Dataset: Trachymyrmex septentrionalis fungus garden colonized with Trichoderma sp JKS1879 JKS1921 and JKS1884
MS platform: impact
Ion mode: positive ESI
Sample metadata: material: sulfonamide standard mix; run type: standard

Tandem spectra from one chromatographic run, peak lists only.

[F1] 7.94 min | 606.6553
strong (>30%): 606.6557
medium (5-30%): 267.2688 297.3431 338.3846 323.3401
weak (<5%): 268.2700 296.3406 284.3292 604.6434 590.6490 355.1707 148.0052 179.0736 357.2592 135.0826 226.1877 300.3303 326.3788 321.3186 352.3885

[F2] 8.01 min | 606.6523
strong (>30%): 606.6547
medium (5-30%): 352.3922 267.2694
weak (<5%): 296.3322 323.3303 590.6580 264.1513 184.0757 276.2170 324.3356 123.1231 285.3288 125.1347 187.1147 138.0859 282.3206 604.4570 591.6693 245.1195

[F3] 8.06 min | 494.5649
strong (>30%): 494.5678
weak (<5%): 492.5442 265.2523 135.1228 252.0917 123.0827 184.0752 455.3408 242.2843

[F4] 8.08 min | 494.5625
strong (>30%): 494.5640
weak (<5%): 243.2873 184.8859 285.3302 215.0976 492.5488 284.3347 287.8420 240.2707 296.3323

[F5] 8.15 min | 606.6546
strong (>30%): 606.6567
medium (5-30%): 267.2681
weak (<5%): 296.3300 590.6521 323.3334 109.1071 338.3728 173.0984 578.8066 604.6957 354.3690 355.3802 340.3960 422.0537 604.6486 268.2738 140.0767 352.3913 401.1378 421.3994 326.3790 175.1102

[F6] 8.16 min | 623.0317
strong (>30%): 540.0052 623.0323 477.9887 558.0185
medium (5-30%): 393.9695 475.9942 455.9872 620.7052 415.9718 413.9753 331.9518 541.0097 457.9815 289.9444 351.9591 373.9652
weak (<5%): 311.9445 287.9505 290.9286 395.9640 478.9883 353.9564

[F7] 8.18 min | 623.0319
strong (>30%): 540.0054 623.0329 477.9902 558.0176
medium (5-30%): 475.9918 455.9875 393.9704 620.7059 413.9762 415.9720 541.0106 331.9536 351.9586 289.9443 478.9890 269.9367 457.9818 311.9493 559.0187
weak (<5%): 329.9579 287.9472 353.9540

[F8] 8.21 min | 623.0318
strong (>30%): 540.0050 623.0317 477.9895 558.0157
medium (5-30%): 393.9700 475.9920 455.9866 413.9758 415.9706 620.7086 331.9541 541.0101 351.9584 289.9437 457.9826 395.9653 353.9557 287.9491 269.9386 290.9288 333.9487
weak (<5%): 291.9382

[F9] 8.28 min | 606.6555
strong (>30%): 606.6526
medium (5-30%): 267.2680 296.3302 323.3252 284.3259
weak (<5%): 285.3381 352.3866 268.2708 356.3920 270.3129 297.3276 353.4026 98.1069 590.6724 604.6826 140.1451 580.2114 215.1202 361.2771 107.0885 184.0707 340.3928

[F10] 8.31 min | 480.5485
strong (>30%): 480.5476
medium (5-30%): 256.2979
weak (<5%): 284.3329 328.3545 163.1160 173.1366 337.2841 137.1354 197.0822 378.8195 133.1073

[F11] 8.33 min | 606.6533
strong (>30%): 606.6551
medium (5-30%): 267.2697 296.3261 323.3266
weak (<5%): 352.3940 604.6376 284.3398 268.2762 590.6650 326.3808 604.6821 209.0791 141.1315 165.1142 489.3124 298.3229 355.1137 340.4017 297.3134 162.1403 285.3368 590.6149

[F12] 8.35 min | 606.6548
strong (>30%): 606.6579
medium (5-30%): 296.3326 323.3343 352.3988
weak (<5%): 604.6595 267.2637 590.6525 268.2707 298.3497 297.3344 284.3289 270.2981 591.7072 324.3294 300.3219 433.3117 296.2834 282.3189 269.8705 354.3589 111.1235 588.6378

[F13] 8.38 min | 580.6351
strong (>30%): 580.6371 578.6497
medium (5-30%): 324.3657 296.3356 295.3091 352.3819 325.3699 239.2420 282.2750 256.3029 300.3190 127.1502 267.2678 270.3197
weak (<5%): 284.3362 329.1667 111.1240 268.1195 380.4205 265.2374 525.4536 303.0700

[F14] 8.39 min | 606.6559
strong (>30%): 606.6556
medium (5-30%): 267.2697 352.3957
weak (<5%): 296.3288 323.3350 604.6566 268.2715 284.3270 340.3890 353.3932 297.3178 591.6405 202.1264 326.3754 111.0875 162.1440 590.6690 377.2561 591.6883 603.4957 237.1046 475.3345

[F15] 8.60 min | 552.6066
strong (>30%): 552.6058 550.6254 296.3318
medium (5-30%): 297.3342 267.2679 534.5971 300.3295 284.3366 356.3844
weak (<5%): 535.5954 324.3690 268.2752 282.3170 298.3442 299.2988 282.2744

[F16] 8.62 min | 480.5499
strong (>30%): 480.5468
medium (5-30%): 328.3524
weak (<5%): 256.2948 478.5378 235.1470 241.0842 210.1490 109.1103 107.9759 478.3362 357.3912 245.1468 284.3341 296.3446

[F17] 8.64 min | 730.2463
strong (>30%): 591.5681 589.5511 339.2891 184.0754
medium (5-30%): 590.5645 392.2931 592.5803 306.2761 309.3122 340.2874 307.2991 575.5121 337.2784 185.0790 197.2271 587.5402 308.3006 592.5349 426.2998 239.2388 300.0657 588.5411

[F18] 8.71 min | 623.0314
strong (>30%): 540.0055 623.0329 477.9891 558.0171
medium (5-30%): 620.7073 475.9938 393.9708 455.9872 331.9533 413.9782 415.9725 541.0085 351.9595 457.9839 289.9440
weak (<5%): 391.9757 287.9489 290.9276 395.9677 353.9567 478.9879 559.0209

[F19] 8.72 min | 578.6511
strong (>30%): 578.6542
medium (5-30%): 576.6443 296.3299 300.3221 270.3219 326.3793 352.3878 324.3597 268.2986 295.2929
weak (<5%): 239.2335 284.3290 323.3244 267.2729 296.3008 323.3037 269.3190 562.6256 563.6343 564.6243 282.3139 311.3612

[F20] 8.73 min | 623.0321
strong (>30%): 540.0061 623.0327 477.9901 558.0179 620.7059
medium (5-30%): 455.9872 475.9928 393.9688 413.9768 415.9706 331.9529 541.0110 289.9444 351.9597 290.9293 457.9814 395.9647 269.9351 353.9570 291.9384
weak (<5%): 329.9567 333.9496

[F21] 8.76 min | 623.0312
strong (>30%): 623.0323 540.0070 477.9877 620.7061
medium (5-30%): 558.0182 475.9946 393.9692 455.9864 413.9776 415.9716 331.9530 541.0095 351.9617 289.9442 457.9830
weak (<5%): 395.9650 287.9488 125.9949 269.9374 333.9486

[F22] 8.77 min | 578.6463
strong (>30%): 578.6533
medium (5-30%): 576.6415 296.3273 295.3038 267.2745 324.3607 296.2945 270.3156 268.2979 265.2549 326.3802 340.3971
weak (<5%): 562.6224 282.3110 352.3878 426.4383 575.4196 119.0896 325.3720 109.1009 207.0992 173.0978

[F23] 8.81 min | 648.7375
strong (>30%): 648.7350
medium (5-30%): 646.7198 592.6841 646.5625 95.0919
weak (<5%): 285.1268 217.0540 125.1358 533.3821 454.3653 592.6394 606.6476 173.1181 209.0951 608.2330 320.3272 297.3208 284.2964 338.3786 370.3754

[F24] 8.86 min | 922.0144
strong (>30%): 922.0103
medium (5-30%): 299.0634 282.1801 599.5043 221.2245 481.1479 305.9786 173.1117 315.1447 299.2409 95.0507 147.1216 835.5879 717.4792 283.0277 359.0238 352.1839 365.1545 758.6051 157.1083 361.1849 161.1342

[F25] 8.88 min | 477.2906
strong (>30%): 253.0436 309.1101 251.0441 365.1622
medium (5-30%): 171.0098 217.0992 366.1709 337.2661 107.9724 189.0951 363.1673 327.1050 253.0153

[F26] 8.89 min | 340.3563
strong (>30%): 340.3553
medium (5-30%): 338.3374 107.0680 135.0821 296.3305 139.1186 149.1377 224.0863 323.3478 95.0801 135.1152
weak (<5%): 214.2094 240.2325 284.2841 298.2476

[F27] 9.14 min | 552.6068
strong (>30%): 552.6045 550.6261 296.3316
medium (5-30%): 356.3885 267.2674 297.3308 534.5981 357.3932 282.3200
weak (<5%): 300.3234 301.3288 338.3751 324.3632 298.3451 269.2694 298.3022 270.3185 95.0890 535.5924 356.3414

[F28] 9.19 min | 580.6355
strong (>30%): 580.6362 578.6572 296.3301 300.3229
medium (5-30%): 268.3003 324.3631 577.6403 282.2770 352.3936 562.6225 326.3336 310.3094 267.2676 325.3711 284.3379 324.2933 296.2943 239.2302
weak (<5%): 578.5377 297.2581 269.3117 329.1792

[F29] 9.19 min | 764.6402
strong (>30%): 184.0743 764.6385
medium (5-30%): 500.3892 502.4101 236.1497 577.5256 498.3759 185.0796 501.3973 603.5374 578.5152 503.4254
weak (<5%): 183.1469 762.6056 265.2690 507.3655 109.1068 761.5780 761.6153 165.1639 625.5300 282.1784

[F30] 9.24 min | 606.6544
strong (>30%): 606.6564
medium (5-30%): 296.3266 267.2674 323.3266 352.3958 604.6520 340.3897
weak (<5%): 590.6536 95.0923 356.3834 324.3315 284.3035 299.3052 268.2750 284.3312 353.3974 150.1489 326.3764 354.3696 107.0940 113.0608 161.1366

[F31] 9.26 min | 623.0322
strong (>30%): 623.0324 540.0059 620.7065 477.9889 558.0164
medium (5-30%): 475.9938 393.9687 455.9860 413.9759 541.0087 415.9726 351.9581 331.9520 289.9423 457.9813 291.9434
weak (<5%): 373.9663 333.9475 204.9754 478.9886 311.9449 287.9506

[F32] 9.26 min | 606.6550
strong (>30%): 606.6552
medium (5-30%): 352.3889 296.3315 590.6583 604.6646 267.2680
weak (<5%): 323.3373 270.3192 324.3299 590.6147 298.3403 107.0902 353.4059 340.3907 284.3299 268.2644 127.1148 194.1255 282.3092 311.3459 338.3775 169.0839

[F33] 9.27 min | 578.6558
strong (>30%): 578.6577
medium (5-30%): 576.6396 268.2993 296.3305 300.3261 324.3610 111.1192
weak (<5%): 562.6285 270.3156 326.3760 538.5826 282.2931 312.3355 297.3335 324.2942 111.0471 314.2135 563.6252 95.0877 177.1167 267.2729 284.3279

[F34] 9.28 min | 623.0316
strong (>30%): 540.0054 623.0325 620.7061 477.9893 558.0175
medium (5-30%): 393.9685 475.9910 455.9856 413.9753 331.9534 415.9700 541.0084 289.9415 351.9588 457.9812 287.9463 559.0151
weak (<5%): 353.9557 290.9273 269.9352 476.9939

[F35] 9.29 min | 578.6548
strong (>30%): 578.6548
medium (5-30%): 576.6407 300.3278 296.3298 268.2983 352.3912 267.2695 270.3102 326.3795 562.6271 295.3031
weak (<5%): 254.2842 324.3753 239.2355 307.2016 282.3135 413.3138 282.2732 297.3450 356.3813 297.3040 95.0947

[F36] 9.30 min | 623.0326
strong (>30%): 623.0312 540.0058 620.7045 477.9883 558.0151
medium (5-30%): 475.9931 393.9705 455.9861 413.9780 331.9554 541.0065 415.9691 351.9597 457.9825 269.9371
weak (<5%): 289.9421 478.9966 287.9475 373.9639 353.9585 291.9392 411.9794

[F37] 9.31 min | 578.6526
strong (>30%): 578.6531
medium (5-30%): 576.6443 324.3642 296.3398 268.2995 284.3284 270.3259 323.3323
weak (<5%): 282.2731 300.3273 562.6334 312.3625 338.3890 296.2544 271.3300 326.3774 352.3962 295.3018 174.1898 125.1458 285.1875 166.1053

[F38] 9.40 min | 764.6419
strong (>30%): 184.0758 764.6422 502.4166
medium (5-30%): 500.3964 501.3951 761.6194 484.3977 762.6306 498.3959 750.5807 507.3669 162.1136 282.1787 467.3636 578.5248 734.5952 577.5279 603.5247 503.4116 127.1501 165.1347 509.3540

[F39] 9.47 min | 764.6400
strong (>30%): 184.0771 764.6397 502.4038
medium (5-30%): 498.3671 500.3979 236.1480 282.1810 164.0093 185.0795 673.5369 377.3248 467.3753 501.3961 503.4049 474.3716 504.4123 107.0936 485.3902 243.2095 528.3820 120.9686 186.0972

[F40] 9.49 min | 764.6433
strong (>30%): 184.0744 764.6373
medium (5-30%): 502.4013 500.3903 236.1537 474.3871 277.2138 501.3950 484.4029 498.3703 577.5079 498.3987 95.0951 277.1677 499.4076 762.6118 505.3860 153.0962 167.1434 145.1261 503.4262 119.0902

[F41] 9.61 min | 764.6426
strong (>30%): 764.6409 184.0745 502.4056
medium (5-30%): 500.3851 498.3743 236.1456 499.3817 237.1558 501.3819 164.0123 675.5336 503.3958 197.1395 607.3856 185.0882 437.9387 153.0932 542.4016 305.9797 227.1758 380.9749 162.1124

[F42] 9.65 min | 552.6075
strong (>30%): 296.3311 550.6240 552.6055 356.3890
medium (5-30%): 297.3317 300.3259 534.5928 357.3917 282.2760 267.2691 254.2436 282.3242
weak (<5%): 338.3781 284.3307 268.2690 535.5959 283.3167 253.2626

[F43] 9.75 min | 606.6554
strong (>30%): 606.6542
medium (5-30%): 352.3948 323.3263 296.3339 604.6426
weak (<5%): 590.6518 267.2725 268.2753 569.3656 591.6432 301.3259 284.3241 340.3879 591.6762 326.3668 324.3393 167.1131 254.2767 284.3019 341.3983 282.3164 270.3145

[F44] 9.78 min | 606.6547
strong (>30%): 606.6554
medium (5-30%): 296.3305 323.3275 352.3906 604.6688 282.3144 267.2659
weak (<5%): 590.6556 324.3253 284.3291 297.3338 353.3959 324.2816 310.3052 340.4035 280.2751 603.4544 356.3862 340.3596 285.3281 325.3382 338.3692

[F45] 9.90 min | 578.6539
strong (>30%): 578.6505
medium (5-30%): 300.3249 576.6449 324.3595 296.3304 282.3196 562.6282 284.3336 268.2997 326.3802
weak (<5%): 298.3351 270.3181 179.0610 301.3341 576.4375 271.3110 492.5670 255.2888 147.0516 575.4012 239.2472 270.2687

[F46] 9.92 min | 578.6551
strong (>30%): 578.6478
medium (5-30%): 300.3284 576.6418 324.3616 268.2903 296.3317 270.3132 284.3344 282.3120 239.2326 295.3003 326.3755 297.3304 201.1684
weak (<5%): 354.3631 352.3831 301.3313 353.4005 326.3329 338.3718 325.3656 270.1879

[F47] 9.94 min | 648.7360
strong (>30%): 648.7357
medium (5-30%): 646.7239 592.6763 340.3910
weak (<5%): 324.3653 203.0676 284.2924 347.2554 298.2646 396.4091 646.5924 524.2505 282.3225 335.2741 460.3553 548.6182

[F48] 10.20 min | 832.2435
strong (>30%): 355.0699 239.0952 299.0619 356.0724 359.0271
medium (5-30%): 225.0418 415.0336 167.0559 429.0852 357.0695 360.0279 301.0632 285.0088 281.0502 240.0991 241.0908 300.0608 416.0421 221.0879 430.0873 373.0781 344.9658

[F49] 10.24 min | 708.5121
strong (>30%): 551.3276 495.2650 607.3914 663.4527 608.3923 552.3322
medium (5-30%): 496.2674 664.4536 439.2030 553.3326 609.3956
weak (<5%): 665.4589 440.2037 497.2685 383.1391

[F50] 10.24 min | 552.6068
strong (>30%): 550.6257 552.6034 296.3307 356.3884
medium (5-30%): 297.3350 357.3931 534.5948 300.3285 268.2754 298.3405 282.3159 272.2865
weak (<5%): 267.2724 267.2489 270.3145 535.5967 338.3832

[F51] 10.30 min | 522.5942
strong (>30%): 522.5946
medium (5-30%): 328.3595 520.5792 270.3163
weak (<5%): 268.3008 284.3306 352.3835 296.3205 300.3241 267.2635 282.3213 356.3967 329.3617 270.2663 433.3025 310.3547 320.9465 311.3584 183.0622 200.1993 365.2057 319.2332

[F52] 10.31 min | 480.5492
strong (>30%): 480.5478
medium (5-30%): 282.3167
weak (<5%): 284.3228 312.3602 394.4359 402.8136 293.1763 271.3216 256.2784

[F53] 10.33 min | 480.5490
strong (>30%): 480.5469
weak (<5%): 282.3164 284.3283 144.9934 394.4372 277.2015 237.0784 415.0627 312.3672 183.0749

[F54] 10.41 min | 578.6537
strong (>30%): 578.6584 282.2776
medium (5-30%): 300.3250 576.6428 299.3078 324.3637 270.3153 281.2926 301.3339 326.3813 296.3279 268.3049 202.2164 327.3831 562.6423 340.3895 295.3000 352.3857
weak (<5%): 537.5433 563.6356 223.1837 329.3657

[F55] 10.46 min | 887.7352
strong (>30%): 461.3576 887.7291 449.2874 573.4858 377.2648 240.0597
medium (5-30%): 715.5832 462.3618 745.5966 645.5113 181.0498 489.3494 533.3772 632.4889 716.5883 574.4847 646.5138 391.2867 869.7438 505.3531 253.0713 337.2307

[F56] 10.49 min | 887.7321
strong (>30%): 461.3564 887.7248 449.2866 573.4844 240.0585 462.3655 377.2619 715.5779
medium (5-30%): 436.2781 645.5039 533.3833 869.7236 745.6033 574.4848 716.5859 646.5090 633.4944 870.7266 505.3526 632.5034 253.0630 551.4951

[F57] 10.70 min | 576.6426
strong (>30%): 576.6355 326.3765 284.3313 574.6309 352.3914 327.3922 95.0901 271.3267 300.3221 574.4340
medium (5-30%): 384.4111 342.3682 268.3074 328.3735 309.3177 211.0884 324.3788 267.2652

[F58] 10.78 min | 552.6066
strong (>30%): 552.6055 550.6254 296.3301 356.3885
medium (5-30%): 357.3908 297.3338 267.2661 282.3243 534.6027 338.3754 268.3009 268.2744 300.3312
weak (<5%): 284.3303 358.4109 285.3328 549.6432 179.1750 298.3571 223.1061 256.2984 299.3393

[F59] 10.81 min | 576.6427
strong (>30%): 300.3216 576.6418 270.3177 282.3185 352.3905 338.3654 295.3045 131.0879 213.1610 284.3335
medium (5-30%): 327.3884 366.4161 219.1162 562.6245 336.3558

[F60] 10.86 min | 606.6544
strong (>30%): 606.6538
medium (5-30%): 352.3922 296.3318 323.3319
weak (<5%): 328.3569 604.6399 590.6599 352.3581 284.2986 354.3673 297.3336 267.2732 370.3668 285.3259 338.3739 588.5928 281.1868 109.1041 270.3229 603.6180 372.3755
